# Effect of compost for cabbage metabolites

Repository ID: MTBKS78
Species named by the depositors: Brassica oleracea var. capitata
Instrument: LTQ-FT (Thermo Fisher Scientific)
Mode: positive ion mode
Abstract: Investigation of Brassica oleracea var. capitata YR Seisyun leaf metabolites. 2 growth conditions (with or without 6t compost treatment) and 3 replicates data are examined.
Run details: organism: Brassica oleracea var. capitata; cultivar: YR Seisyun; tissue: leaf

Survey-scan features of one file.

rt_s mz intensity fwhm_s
1886 611.275 7.9e3 19
1888 117.589 1.2e4 14
1888 1120.651 7.4e3 21
1890 224.185 1.6e4 27
1890 610.295 1.3e4 17
1890 545.943 1.1e4 15
1892 541.280 2.8e4 46
1892 188.019 2.1e4 100
1892 812.419 1.6e4 48
1894 381.035 3.4e4 39
1894 1102.620 1.1e4 46
1894 1119.765 7.6e3 56
1896 380.037 2.0e4 33
1896 640.286 8.1e3 42
1896 726.380 7.0e3 27
1900 309.997 1.9e4 54
1900 249.206 1.7e4 31
1900 241.074 1.3e4 19
1900 810.954 9.0e3 50
1902 223.528 1.3e4 19
1902 1124.722 9.2e3 48
1902 267.236 8.3e3 10
1902 609.235 8.0e3 17
1904 1034.509 1.5e4 19
1907 541.280 3.4e4 15
1907 469.347 7.9e3 29
1909 189.015 1.6e4 69
1909 142.097 1.1e4 10
1909 377.046 7.8e3 17
1911 249.206 1.7e4 23
1911 189.018 1.3e4 48
1911 811.902 1.2e4 31
1911 117.590 1.1e4 29
1913 405.447 1.2e4 111
1913 1126.686 1.0e4 62
1913 611.265 7.2e3 19
1915 308.000 1.7e4 85
1917 610.273 1.7e4 17
1917 1495.810 1.4e4 56
1917 545.942 1.1e4 19
